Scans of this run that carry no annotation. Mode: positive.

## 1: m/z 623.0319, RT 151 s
331.9431;10.5, 393.9634;20.6,
413.9711;12.0, 415.9664;10.7,
455.9823;18.4, 475.9898;18.5,
477.9843;33.5, 540.0034;86.4,
558.0137;28.8, 623.0317;100.0

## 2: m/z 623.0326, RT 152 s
393.9633;17.1, 413.9723;11.3,
415.9676;11.8, 455.9831;17.7,
475.9890;20.6, 477.9850;34.6,
540.0045;84.7, 541.0070;9.6,
558.0163;30.0, 623.0314;100.0

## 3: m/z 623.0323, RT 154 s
393.9639;19.5, 413.9695;12.6,
415.9667;12.1, 455.9826;18.1,
475.9899;17.7, 477.9851;34.4,
540.0034;85.5, 541.0085;11.4,
558.0135;29.7, 623.0316;100.0

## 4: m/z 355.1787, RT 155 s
173.0785;4.4, 174.1166;4.4,
213.0676;4.1, 313.1642;4.0,
337.1743;6.5, 339.1805;9.9,
353.1711;5.4, 355.1772;100.0

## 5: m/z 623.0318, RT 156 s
331.9429;10.0, 393.9636;22.2,
413.9717;13.4, 415.9667;10.9,
455.9836;17.9, 475.9897;21.3,
477.9865;33.7, 540.0043;90.8,
558.0154;26.8, 623.0322;100.0

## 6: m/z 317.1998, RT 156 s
93.0380;63.9, 105.0406;85.2,
107.0553;79.1, 119.0581;92.1,
133.0743;76.5, 143.0617;68.4,
145.0768;100.0, 157.0766;61.0,
161.0743;71.5, 183.0954;69.8

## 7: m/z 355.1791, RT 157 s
145.0754;3.7, 157.0789;4.7,
201.1156;4.2, 245.1353;5.1,
300.8943;4.2, 312.8993;3.4,
337.1721;4.3, 339.1857;6.3,
353.1656;5.0, 355.1800;100.0

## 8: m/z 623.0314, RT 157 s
331.9436;11.8, 393.9638;21.4,
413.9692;12.6, 415.9675;10.0,
455.9822;20.0, 475.9897;21.3,
477.9859;36.0, 540.0034;89.2,
558.0162;27.5, 623.0320;100.0

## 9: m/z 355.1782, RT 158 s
81.0378;5.1, 145.0753;7.5,
171.0975;5.0, 181.0825;8.7,
250.9400;5.8, 267.0756;4.6,
305.3694;5.4, 339.1866;8.9,
353.1615;4.9, 355.1806;100.0

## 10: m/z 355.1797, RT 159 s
105.0413;6.3, 119.0582;6.0,
121.0748;5.2, 173.0729;5.7,
188.9009;10.7, 259.0273;5.2,
316.2210;6.1, 337.1695;10.9,
339.1791;8.3, 355.1777;100.0

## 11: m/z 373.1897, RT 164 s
119.0569;11.7, 197.0796;7.9,
247.9220;15.8, 287.9361;8.3,
331.9452;7.4, 339.1836;8.5,
355.1798;26.4, 357.1852;7.4,
371.1722;46.0, 373.1927;100.0

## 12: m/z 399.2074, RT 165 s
115.9277;2.2, 133.9441;1.8,
159.0923;1.3, 175.0953;1.2,
188.8983;1.2, 303.1425;1.9,
339.1828;17.8, 340.1882;2.7,
341.2002;1.3, 399.2068;100.0

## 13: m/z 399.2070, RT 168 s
115.9286;12.6, 130.9747;6.3,
131.0584;5.8, 173.0737;9.7,
244.9029;7.5, 283.0929;6.0,
339.1826;13.6, 355.1772;15.3,
356.1917;6.5, 399.2052;100.0

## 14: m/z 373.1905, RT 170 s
81.0353;8.4, 131.0574;9.6,
147.0944;7.9, 247.9187;9.1,
311.9380;8.0, 313.9286;8.3,
355.1822;16.7, 355.9413;7.7,
371.1791;14.2, 373.1900;100.0

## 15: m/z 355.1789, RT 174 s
84.9260;5.0, 93.0369;5.9,
107.0550;8.8, 159.0975;5.2,
171.0980;5.8, 337.1703;21.9,
338.1730;9.0, 339.1814;7.7,
353.2090;5.5, 355.1807;100.0

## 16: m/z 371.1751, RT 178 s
105.0387;24.6, 201.0723;23.8,
205.0642;28.5, 247.9235;33.6,
259.1194;23.4, 313.9317;25.7,
339.1470;100.0, 339.1804;54.5,
369.1613;44.8, 369.1964;51.1

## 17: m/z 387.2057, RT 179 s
123.0574;4.6, 211.1355;3.8,
233.0946;3.5, 243.0464;4.4,
327.1173;4.3, 341.1660;7.9,
359.1827;9.4, 369.1962;9.5,
385.1871;7.0, 387.2069;100.0

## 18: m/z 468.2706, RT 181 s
149.0655;6.9, 166.0652;8.2,
194.1101;14.1, 234.1289;29.2,
302.1992;10.9, 333.2332;8.0,
404.2700;100.0, 405.2763;25.1,
453.2491;9.9, 468.2745;89.9

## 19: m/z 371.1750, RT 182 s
100.9420;4.8, 169.0780;4.9,
191.9395;4.8, 247.9193;8.9,
313.1275;6.2, 353.1633;6.7,
353.9538;9.2, 355.9535;5.1,
369.1577;22.7, 371.1740;100.0

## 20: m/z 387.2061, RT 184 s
143.0584;7.8, 175.0925;6.2,
299.1096;6.5, 312.9017;7.7,
325.1976;7.5, 337.1658;6.9,
341.1255;7.8, 385.1480;9.8,
385.1959;11.5, 387.2066;100.0

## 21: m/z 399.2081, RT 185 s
115.9311;5.3, 133.9424;3.1,
171.0971;2.6, 247.9188;4.2,
250.9238;3.3, 339.1822;20.0,
341.1985;8.1, 355.1801;5.5,
397.1916;27.0, 399.2083;100.0

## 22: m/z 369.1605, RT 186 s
128.0684;4.0, 146.0787;4.5,
170.0865;5.4, 173.0741;4.2,
229.9037;4.4, 265.9341;5.0,
289.1640;4.4, 311.1021;4.1,
367.1987;4.7, 369.1589;100.0

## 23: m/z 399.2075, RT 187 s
115.9300;5.9, 133.9413;4.8,
144.0560;3.8, 183.0981;2.5,
247.9161;2.6, 339.1838;12.6,
340.1873;6.9, 341.1937;3.0,
397.1903;26.4, 399.2074;100.0

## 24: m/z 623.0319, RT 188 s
331.9434;11.6, 393.9634;19.8,
413.9712;14.8, 415.9673;13.2,
455.9830;18.1, 475.9892;21.5,
477.9852;32.5, 540.0043;89.0,
558.0153;30.0, 623.0318;100.0

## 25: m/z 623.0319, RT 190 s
393.9631;20.2, 413.9709;13.2,
415.9663;11.5, 455.9829;17.5,
475.9888;21.2, 477.9854;32.9,
540.0037;90.6, 541.0078;9.5,
558.0153;31.0, 623.0319;100.0

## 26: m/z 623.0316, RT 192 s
393.9630;17.6, 413.9695;12.6,
415.9668;11.6, 455.9821;15.3,
475.9891;18.5, 477.9853;31.5,
540.0041;81.3, 541.0062;10.3,
558.0152;27.5, 623.0320;100.0

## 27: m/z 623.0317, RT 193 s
331.9436;10.7, 393.9629;19.3,
413.9713;13.1, 415.9683;12.1,
455.9832;18.2, 475.9892;18.4,
477.9851;35.7, 540.0046;86.0,
558.0140;30.4, 623.0321;100.0

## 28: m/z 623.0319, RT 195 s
331.9438;9.1, 393.9631;20.7,
413.9696;13.5, 415.9680;12.0,
455.9825;19.6, 475.9904;21.1,
477.9846;33.1, 540.0045;79.6,
558.0149;29.0, 623.0313;100.0

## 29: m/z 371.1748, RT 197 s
147.0937;4.8, 159.0932;5.7,
161.1111;3.5, 232.9489;3.3,
243.0372;3.3, 254.9127;5.4,
299.9746;4.0, 369.1615;10.7,
369.1932;8.7, 371.1745;100.0

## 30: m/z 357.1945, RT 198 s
105.0391;4.3, 133.0728;6.2,
143.0612;4.5, 159.0934;4.0,
183.0985;4.2, 211.1292;4.1,
297.1336;100.0, 298.1378;12.7,
355.1791;11.8, 357.1913;32.1

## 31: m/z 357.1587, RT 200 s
119.0569;3.8, 121.0750;2.9,
169.0794;3.8, 211.1308;2.9,
257.1378;5.5, 297.1333;100.0,
298.1370;13.2, 315.1477;3.3,
355.1802;7.1, 357.1578;72.8

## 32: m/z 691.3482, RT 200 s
297.1344;20.8, 298.1385;3.5,
355.1790;4.0, 357.1585;100.0,
358.1617;21.4, 359.1637;2.5

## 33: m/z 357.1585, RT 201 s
119.0564;5.7, 121.0732;8.7,
145.0779;7.1, 155.0627;7.1,
183.0953;5.9, 239.1230;5.8,
297.1332;100.0, 298.1364;14.3,
355.1791;28.8, 357.1589;97.9

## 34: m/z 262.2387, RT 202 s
81.0353;10.5, 84.9267;11.7,
105.0382;12.8, 107.0560;19.7,
109.0723;13.6, 119.0567;25.6,
121.0714;15.6, 133.0735;16.1,
161.1091;29.5, 262.2377;100.0

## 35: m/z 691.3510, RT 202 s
297.1346;25.2, 339.1881;14.0,
355.1844;28.6, 357.1568;100.0,
357.1897;33.9, 358.1586;18.3,
359.2102;15.0, 371.1736;22.0,
373.1886;42.3, 375.2057;22.7

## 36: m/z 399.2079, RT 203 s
109.0703;6.8, 115.9310;18.2,
133.9438;11.5, 286.9542;8.4,
319.1591;8.4, 339.1828;40.3,
341.2033;20.0, 357.1655;12.2,
397.1892;15.1, 399.2066;100.0

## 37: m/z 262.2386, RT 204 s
81.0356;15.5, 93.0414;14.6,
95.0546;20.5, 105.0399;24.3,
107.0571;18.1, 119.0575;21.1,
133.0755;32.0, 147.0931;19.5,
161.1092;52.1, 262.2389;100.0

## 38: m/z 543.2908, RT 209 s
185.0872;4.9, 200.9373;4.9,
343.2215;5.1, 346.8839;5.0,
483.2664;23.4, 484.2702;15.0,
485.2825;9.4, 499.2361;14.0,
541.2567;4.8, 543.2917;100.0

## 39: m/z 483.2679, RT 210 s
189.0687;2.3, 191.0494;6.0,
222.9362;3.3, 224.9392;2.3,
265.0923;2.6, 345.2319;2.3,
407.8042;2.8, 422.1898;3.3,
481.2575;4.7, 483.2674;100.0

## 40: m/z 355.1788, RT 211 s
93.0420;5.9, 105.0406;8.1,
119.0575;8.6, 131.0593;6.4,
135.0544;6.1, 137.0311;8.4,
147.0899;7.4, 179.0633;6.2,
353.1626;10.3, 355.1787;100.0

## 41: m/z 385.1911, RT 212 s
107.0550;12.4, 119.0626;6.3,
213.1085;6.3, 325.2006;7.1,
341.1951;8.3, 357.1879;7.8,
359.1803;6.3, 383.1794;8.6,
383.2104;7.4, 385.1924;100.0

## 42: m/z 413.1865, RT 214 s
147.0931;1.9, 169.0800;1.7,
279.1779;1.8, 345.2385;1.8,
351.1411;2.9, 353.1655;22.5,
354.1696;6.6, 355.1797;13.9,
411.1709;4.6, 413.1865;100.0

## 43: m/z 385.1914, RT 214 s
133.0731;3.9, 162.8961;4.2,
190.0753;4.1, 309.1391;3.5,
325.1650;4.3, 341.1982;5.6,
367.1813;5.5, 383.1756;6.0,
383.2103;7.2, 385.1903;100.0

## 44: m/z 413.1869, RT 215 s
137.0371;2.9, 197.1113;2.6,
281.1259;2.2, 343.2141;2.6,
353.1630;15.4, 355.1774;21.9,
371.1802;3.1, 373.1857;2.3,
411.1675;3.0, 413.1859;100.0

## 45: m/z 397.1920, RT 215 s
133.0771;4.9, 157.0771;4.9,
279.1230;5.1, 319.1571;8.0,
337.1687;23.3, 338.1410;7.4,
339.1461;29.0, 339.1843;7.6,
340.1505;9.0, 397.1904;100.0

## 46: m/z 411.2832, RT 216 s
137.0345;100.0, 161.0347;12.4,
175.0529;39.6, 177.0693;14.6,
189.0710;27.5, 201.0723;24.8,
215.0884;34.6, 229.1054;17.5,
243.1214;17.0, 411.2825;10.1

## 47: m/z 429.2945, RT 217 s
123.0909;7.3, 135.0908;9.4,
137.0338;100.0, 175.0519;26.7,
177.0701;20.6, 189.0705;11.3,
201.0701;8.5, 215.0874;7.9,
229.1058;16.1, 243.1232;10.0

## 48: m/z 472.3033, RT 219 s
152.0450;5.6, 249.2034;7.5,
251.1822;4.8, 337.2628;11.8,
338.2630;3.9, 392.3052;5.3,
408.3016;100.0, 409.3045;34.2,
457.2764;5.4, 472.3023;98.1

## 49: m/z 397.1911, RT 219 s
115.9346;9.4, 145.0749;7.9,
199.0958;7.5, 251.1649;7.2,
253.1793;8.2, 319.1556;13.8,
337.1700;30.5, 339.1841;18.3,
379.1764;19.2, 397.1910;100.0

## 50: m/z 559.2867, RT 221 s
237.0946;81.9, 305.1642;24.1,
315.1094;100.0, 316.1121;25.0,
383.1729;25.4, 481.2499;19.3,
499.2602;23.0, 541.2717;52.1,
542.2846;16.4, 559.2871;35.1

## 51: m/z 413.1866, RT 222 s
93.0382;5.1, 105.0393;6.2,
137.0352;9.6, 161.0729;5.7,
181.0786;6.2, 309.1711;13.1,
353.1619;82.1, 354.1636;9.2,
355.1795;23.7, 413.1863;100.0

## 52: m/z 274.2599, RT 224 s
84.9268;15.8, 88.0421;11.9,
106.0566;12.9, 157.0277;6.0,
157.0772;11.8, 158.9036;9.5,
161.0715;8.0, 171.0921;5.9,
256.2503;13.2, 274.2621;100.0

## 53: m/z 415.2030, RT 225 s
131.0598;6.1, 159.0930;5.4,
337.1693;12.5, 353.1621;16.1,
355.1792;100.0, 356.1811;19.3,
357.1844;6.1, 397.1954;7.8,
413.1891;16.8, 415.2032;52.7

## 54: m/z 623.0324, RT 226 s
393.9631;21.0, 413.9696;15.7,
415.9667;11.4, 455.9831;14.4,
475.9900;21.3, 477.9845;34.9,
540.0038;90.7, 541.0056;11.4,
558.0145;28.2, 623.0312;100.0

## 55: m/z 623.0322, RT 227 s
393.9642;19.1, 413.9694;13.1,
415.9656;14.6, 455.9833;17.2,
475.9898;20.1, 477.9856;37.1,
540.0037;85.0, 541.0082;9.7,
558.0159;27.6, 623.0320;100.0

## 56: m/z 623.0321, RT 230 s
331.9443;10.0, 393.9621;18.1,
413.9700;11.6, 455.9825;14.5,
475.9893;18.8, 477.9839;30.2,
540.0042;85.0, 541.0091;10.9,
558.0149;26.0, 623.0315;100.0

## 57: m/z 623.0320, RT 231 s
331.9441;9.7, 393.9634;17.3,
413.9715;10.9, 415.9664;10.0,
455.9819;15.1, 475.9894;17.2,
477.9858;33.4, 540.0036;83.9,
558.0145;26.8, 623.0310;100.0

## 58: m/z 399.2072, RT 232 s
197.1111;2.9, 321.1706;9.1,
337.1657;2.6, 339.1825;9.0,
340.1867;2.4, 355.2149;2.2,
381.1939;20.6, 382.1993;5.3,
397.1920;2.7, 399.2066;100.0

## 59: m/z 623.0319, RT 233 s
393.9635;16.9, 413.9694;12.1,
415.9670;11.4, 455.9818;18.0,
475.9897;18.9, 477.9864;33.4,
540.0038;82.4, 541.0078;9.4,
558.0157;27.5, 623.0319;100.0

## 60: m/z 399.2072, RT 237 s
119.0583;3.4, 145.0770;3.9,
281.1371;8.9, 321.1706;11.4,
339.1837;34.6, 340.1887;7.0,
381.1969;16.4, 382.2006;3.1,
397.1840;6.4, 399.2073;100.0

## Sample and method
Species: Lobophytum sp.
Mass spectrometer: maXis
Material: soft coral extract
Study: Soft Coral Lobophytum in Sabang Island 2020
